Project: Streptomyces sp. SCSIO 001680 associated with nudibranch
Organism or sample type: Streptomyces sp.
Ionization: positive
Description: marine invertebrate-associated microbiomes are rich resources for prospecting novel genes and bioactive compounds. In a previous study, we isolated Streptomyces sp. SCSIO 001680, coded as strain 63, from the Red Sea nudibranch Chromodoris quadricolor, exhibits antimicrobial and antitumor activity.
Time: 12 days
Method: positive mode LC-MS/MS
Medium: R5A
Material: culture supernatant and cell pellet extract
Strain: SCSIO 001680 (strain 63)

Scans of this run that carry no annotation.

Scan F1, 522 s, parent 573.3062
{"MZ": [99.066,155.067,313.294,555.294], "h": [8,10,100,10]}

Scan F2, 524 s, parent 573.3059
{"MZ": [99.066,155.067,313.294,537.286,555.295], "h": [8,11,100,4,11]}

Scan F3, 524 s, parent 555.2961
{"MZ": [99.066,155.067,393.251,537.285,555.294], "h": [31,100,19,13,13]}

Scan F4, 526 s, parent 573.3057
{"MZ": [99.066,155.067,313.295,555.295], "h": [9,11,100,10]}

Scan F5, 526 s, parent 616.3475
{"MZ": [109.177,188.138,313.295,616.347], "h": [5,12,100,29]}

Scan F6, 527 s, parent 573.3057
{"MZ": [99.066,155.067,313.294,555.295], "h": [10,11,100,11]}

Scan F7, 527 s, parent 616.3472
{"MZ": [122.130,152.128,188.138,220.074,313.294,454.298,580.323,598.336,616.344], "h": [4,5,11,6,100,9,8,17,22]}

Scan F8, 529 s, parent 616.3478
{"MZ": [122.130,152.128,188.137,220.075,313.294,415.292,580.323,598.334,616.344], "h": [5,5,15,7,100,6,8,12,26]}

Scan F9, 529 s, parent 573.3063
{"MZ": [99.066,155.067,313.294,555.296], "h": [11,11,100,8]}

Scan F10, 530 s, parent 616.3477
{"MZ": [122.130,152.128,188.138,220.074,313.295,454.301,532.306,580.325,598.336,616.346], "h": [9,7,21,8,100,10,8,11,16,32]}

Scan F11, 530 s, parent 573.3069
{"MZ": [99.066,155.067,313.295,555.295], "h": [11,12,100,9]}

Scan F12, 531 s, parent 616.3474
{"MZ": [106.143,122.130,140.133,152.129,188.138,220.076,313.295,454.301,532.306,580.323,598.336,616.345], "h": [4,13,7,11,32,7,100,9,9,12,16,34]}

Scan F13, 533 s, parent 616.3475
{"MZ": [106.143,110.136,122.130,152.128,188.138,220.075,294.098,313.295,415.292,454.300,532.307,580.326,598.335,616.345], "h": [4,4,16,14,41,7,4,100,5,9,8,11,18,37]}

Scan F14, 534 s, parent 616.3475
{"MZ": [106.143,122.130,140.133,152.128,188.138,220.074,294.097,313.294,454.299,532.306,580.324,598.335,616.346], "h": [5,15,11,12,40,7,5,100,7,10,14,18,36]}

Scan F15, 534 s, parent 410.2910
{"MZ": [161.125,175.137,200.185,228.174,230.225,238.131,252.144,270.214,302.233,378.268,392.283,410.290], "h": [3,2,4,13,18,29,5,6,20,10,5,100]}

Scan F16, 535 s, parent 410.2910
{"MZ": [120.152,161.125,186.137,190.204,200.186,228.174,230.226,232.240,238.131,260.194,270.213,286.241,302.234,336.224,361.243,378.267,410.290], "h": [4,2,2,5,5,26,35,4,16,14,12,4,38,3,5,17,100]}

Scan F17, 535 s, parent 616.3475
{"MZ": [106.143,122.130,140.132,152.128,188.137,220.075,294.098,313.294,454.300,532.307,580.325,598.334,616.345], "h": [4,15,10,13,39,7,4,100,8,13,13,19,42]}

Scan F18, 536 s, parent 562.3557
{"MZ": [119.156,156.137,172.126,174.142,196.155,210.167,212.147,508.327,544.344,562.352], "h": [6,25,13,11,20,13,17,5,100,24]}

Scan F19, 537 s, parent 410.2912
{"MZ": [120.151,134.161,186.138,190.205,200.186,228.173,230.225,232.240,238.131,242.222,260.194,270.213,286.241,302.234,336.225,361.243,378.267,410.290], "h": [4,2,2,7,7,32,44,6,9,3,15,17,4,51,5,5,21,100]}

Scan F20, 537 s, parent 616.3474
{"MZ": [106.143,122.130,140.133,152.128,188.137,220.075,294.096,313.294,415.291,454.299,496.309,532.305,580.325,598.335,616.345], "h": [5,16,10,14,45,8,5,100,4,11,4,15,16,24,49]}

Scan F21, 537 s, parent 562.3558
{"MZ": [119.156,131.151,156.137,172.126,174.141,196.156,208.153,210.167,212.146,226.159,346.232,544.344,562.353], "h": [10,5,34,11,16,22,5,18,23,8,6,100,39]}

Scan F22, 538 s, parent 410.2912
{"MZ": [120.151,134.161,161.125,190.204,200.186,228.173,230.225,232.240,238.130,242.223,260.193,270.212,286.240,302.233,336.225,361.243,378.266,410.290], "h": [4,3,3,8,9,37,50,7,5,4,17,21,5,54,4,5,21,100]}

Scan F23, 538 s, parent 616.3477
{"MZ": [122.129,140.132,152.128,170.132,188.137,220.074,294.096,313.294,454.299,496.306,532.304,562.315,580.324,598.334,616.344], "h": [16,12,13,8,39,6,5,100,17,5,13,5,18,26,41]}

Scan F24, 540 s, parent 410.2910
{"MZ": [120.151,190.204,200.186,228.174,230.225,232.240,242.222,260.194,270.212,286.241,302.234,336.225,361.242,378.267,410.290], "h": [3,8,9,36,52,8,4,17,19,5,57,4,6,23,100]}

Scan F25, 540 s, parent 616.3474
{"MZ": [106.143,122.130,134.124,140.133,152.128,170.132,188.137,206.143,220.074,294.097,313.294,454.300,532.307,580.326,598.335,616.345], "h": [6,18,4,10,15,7,46,7,6,5,100,11,15,18,22,53]}

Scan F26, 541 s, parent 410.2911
{"MZ": [120.152,134.161,186.138,190.204,200.186,228.174,230.225,232.240,242.222,244.202,260.193,270.212,286.242,302.234,336.225,361.242,378.267,410.290], "h": [3,3,2,7,10,38,52,8,4,3,18,21,5,55,4,7,24,100]}

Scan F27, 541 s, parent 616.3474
{"MZ": [106.143,122.130,134.124,152.128,188.137,220.074,294.098,313.294,454.297,532.307,580.325,598.335,616.344], "h": [7,21,4,14,55,8,7,100,6,13,16,19,52]}

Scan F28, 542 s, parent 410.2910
{"MZ": [120.151,134.161,186.137,190.204,200.186,228.174,230.225,232.239,242.223,260.194,270.213,286.241,302.234,336.224,361.243,378.267,410.290], "h": [3,2,3,8,10,37,50,8,4,19,21,5,57,4,5,25,100]}

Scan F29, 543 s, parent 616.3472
{"MZ": [106.143,122.130,140.133,188.138,220.074,313.294,454.299,532.305,580.324,598.335,616.346], "h": [4,19,14,54,10,100,4,21,15,21,53]}

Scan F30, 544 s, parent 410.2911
{"MZ": [120.151,190.204,200.186,228.174,230.225,232.241,242.223,260.193,270.213,286.242,302.234,336.226,361.243,378.267,410.291], "h": [3,8,9,35,54,8,4,19,19,6,57,4,6,24,100]}

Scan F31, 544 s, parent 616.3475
{"MZ": [122.130,140.133,188.138,220.075,313.295,415.292,532.306,580.325,598.335,616.345], "h": [22,16,49,9,100,6,16,16,18,53]}

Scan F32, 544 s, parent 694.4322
{"MZ": [135.181,156.137,172.126,174.141,212.147,320.221,362.262,415.293,496.362,514.373,694.428], "h": [9,20,8,15,8,5,10,7,29,20,100]}

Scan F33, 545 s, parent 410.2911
{"MZ": [120.152,134.160,190.205,200.186,228.174,230.225,232.241,242.224,260.194,270.212,286.241,302.233,336.225,361.243,378.267,410.290], "h": [3,3,8,9,36,50,8,5,17,20,6,59,4,6,25,100]}

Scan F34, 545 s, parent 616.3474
{"MZ": [122.130,140.131,188.138,220.074,313.295,454.299,532.308,580.326,598.336,616.346], "h": [17,12,43,9,100,7,13,13,21,45]}

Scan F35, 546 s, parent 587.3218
{"MZ": [99.066,155.066,327.308,569.308], "h": [10,14,100,9]}

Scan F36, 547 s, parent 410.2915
{"MZ": [120.152,186.138,190.204,200.186,228.174,230.225,232.240,242.223,260.194,270.212,286.241,302.234,336.226,361.242,378.267,410.290], "h": [4,3,8,12,39,56,8,5,20,22,6,62,4,7,26,100]}

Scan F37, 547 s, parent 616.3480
{"MZ": [122.130,140.133,188.137,220.074,313.294,532.306,580.324,598.334,616.344], "h": [21,18,60,9,100,17,11,16,53]}

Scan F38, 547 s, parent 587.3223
{"MZ": [99.066,155.067,327.308,569.309], "h": [11,13,100,11]}

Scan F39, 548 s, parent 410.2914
{"MZ": [120.151,186.137,190.204,200.186,228.174,230.226,232.240,242.223,260.194,270.213,286.242,302.234,336.225,361.243,378.267,410.290], "h": [3,2,6,8,33,47,7,5,17,18,4,51,4,6,24,100]}

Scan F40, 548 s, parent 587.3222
{"MZ": [99.066,155.067,327.308,569.310], "h": [10,10,100,11]}

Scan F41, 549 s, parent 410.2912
{"MZ": [120.152,134.161,186.138,190.204,200.186,228.174,230.225,232.240,242.223,260.194,270.212,286.241,302.234,336.224,361.243,378.267,410.290], "h": [3,2,3,7,10,33,48,8,4,15,17,4,53,4,6,24,100]}

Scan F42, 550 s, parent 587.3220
{"MZ": [99.066,155.066,327.308,569.309], "h": [10,12,100,12]}

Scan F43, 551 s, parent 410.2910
{"MZ": [120.151,190.205,200.186,228.174,230.226,232.240,242.223,260.193,270.212,286.241,302.234,336.224,361.243,378.267,410.290], "h": [3,6,8,35,48,7,4,18,17,5,53,4,5,23,100]}

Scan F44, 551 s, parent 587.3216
{"MZ": [99.066,155.067,327.308,569.310], "h": [9,11,100,13]}

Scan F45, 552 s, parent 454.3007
{"MZ": [216.102,282.304,313.294,393.253,436.290,454.300], "h": [5,14,100,7,14,30]}

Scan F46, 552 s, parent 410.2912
{"MZ": [120.151,134.160,190.204,200.185,228.174,230.226,232.241,242.223,260.194,270.213,286.241,302.234,336.225,361.243,378.268,410.290], "h": [3,2,7,9,33,49,8,4,15,17,4,53,4,6,27,100]}

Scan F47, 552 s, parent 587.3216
{"MZ": [99.066,155.067,327.308,569.307], "h": [10,9,100,11]}

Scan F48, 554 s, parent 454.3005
{"MZ": [216.101,282.304,313.294,393.251,436.290,454.299], "h": [5,14,100,6,16,32]}

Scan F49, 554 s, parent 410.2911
{"MZ": [120.152,134.161,186.138,190.204,200.186,228.174,230.225,232.240,242.223,260.194,270.213,286.240,302.234,336.225,361.243,378.267,410.290], "h": [3,2,3,7,9,35,47,8,3,16,18,5,52,4,6,23,100]}

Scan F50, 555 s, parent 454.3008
{"MZ": [216.102,282.305,313.294,393.252,436.291,454.299], "h": [4,13,100,6,15,30]}

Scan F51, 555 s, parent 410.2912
{"MZ": [120.152,186.139,190.205,200.186,228.174,230.226,232.241,242.223,244.202,260.194,270.213,286.242,302.234,336.226,361.244,378.268,410.291], "h": [3,2,7,8,32,50,7,4,2,18,19,5,53,4,6,23,100]}
